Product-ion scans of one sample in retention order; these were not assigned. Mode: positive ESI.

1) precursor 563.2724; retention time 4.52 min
strong (>30%): 85.0275 129.0559 147.0649 311.1930 329.2026
medium (5-30%): 86.0300 203.0271 229.0400 243.0579 255.2337 263.0855 293.1823 305.0932 315.1773 337.1096 359.1036 457.2113 457.2515 475.2659 477.7142 487.2484 493.1296

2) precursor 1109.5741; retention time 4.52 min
strong (>30%): 1109.5736
medium (5-30%): 231.1268 441.2758 587.3387 691.2827 963.5102
weak (<5%): 214.1235 257.0936 316.9822 431.2714 442.2899 545.2202 546.2187 692.2792 719.3663 810.3505 837.3372 854.4890 964.5303 965.5235 1004.5500 1042.2164

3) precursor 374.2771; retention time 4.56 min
strong (>30%): 355.2632 356.2674
medium (5-30%): 145.1006 159.1162 199.1482 213.1640 239.1798 245.1521 254.2024 337.2536 374.2768
weak (<5%): 161.1323 173.1340 185.1341 227.1798 255.2078 273.1863 319.2400 357.2713

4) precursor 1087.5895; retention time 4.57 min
strong (>30%): 213.1127 231.1233
medium (5-30%): 214.1164 232.1254 239.0925 255.2322 257.1033 293.1208 341.1599 377.1807 378.1851 419.3001 523.2389
weak (<5%): 111.0434 147.0636 273.2424 359.1680 505.2293

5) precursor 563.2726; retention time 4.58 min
strong (>30%): 85.0276 129.0545 147.0643 311.1917 329.2014 457.2459
medium (5-30%): 177.0420 185.0121 203.0242 245.0308 255.2363 259.0836 287.0740 293.1759 301.0989 305.0913 312.1954 359.1049 363.1322 397.1259 475.2540 493.1607

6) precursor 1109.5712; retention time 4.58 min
strong (>30%): 1109.5714
medium (5-30%): 213.1116 231.1244 441.2824 691.2780 963.5123
weak (<5%): 85.0265 147.0645 311.1888 377.1922 442.2911 545.2219 546.2174 587.3477 692.2822 837.3242 897.4113 964.5237 965.5250 970.4603 970.9515 1106.6095

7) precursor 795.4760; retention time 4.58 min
strong (>30%): 213.1108 231.1233
medium (5-30%): 83.0516 111.0433 177.0569 214.1119 232.1195 255.2307 257.0979 367.1211 377.1812
weak (<5%): 85.0289 85.0649 101.0742 147.0444 147.0623 237.2199 341.1640 487.2057 505.2225 626.3377 765.7891

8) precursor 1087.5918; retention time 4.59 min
strong (>30%): 213.1125 231.1229
medium (5-30%): 232.1271 239.0918 255.2312 273.2443 341.1614 377.1807 523.2403
weak (<5%): 111.0453 129.0546 214.1157 257.1023 293.1253 359.1700 378.1871 419.2996 505.2301 524.2420

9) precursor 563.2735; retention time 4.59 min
strong (>30%): 85.0274 129.0538 311.1902 329.1998
medium (5-30%): 147.0621 148.0756 213.1246 215.0689 231.1335 255.0308 255.2412 269.0673 281.1020 293.1812 294.1932 305.0881 426.7229 433.1285 451.1519 457.2548 475.2598 561.2971

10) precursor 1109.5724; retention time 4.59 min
strong (>30%): 1109.5739
medium (5-30%): 213.1137 231.1239 441.2838 691.2803 963.5187
weak (<5%): 214.1117 239.0926 341.1660 342.1656 377.1826 442.2874 454.0884 545.2292 546.2136 587.3418 645.1407 692.2837 837.3337 855.3510 946.5663 964.5160

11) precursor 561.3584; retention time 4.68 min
strong (>30%): 561.3643
medium (5-30%): 87.0305 159.1202 175.1429 209.0148 215.0200 233.1489 240.0209 268.9733 271.0888 283.2364 303.0874 333.6574 367.3340 368.3405 390.1778 429.3058 434.0177 487.5468 511.5147 558.3448 559.2360

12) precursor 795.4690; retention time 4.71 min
strong (>30%): 213.1119 231.1238 377.1866
medium (5-30%): 85.0632 175.1513 193.1623 201.1643 203.1733 214.1153 232.1276 237.2286 242.2045 341.1570 422.2606 423.3643 428.9297 441.3715 460.3412 505.2325 506.2151 565.1169 617.4074

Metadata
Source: Homo sapiens
Instrument: impact
Time: day 12
Clinical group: healthy
Extract: ethanol-water (9:1)
Material: feces
Method: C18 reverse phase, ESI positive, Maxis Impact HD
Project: Malawi Legume Study
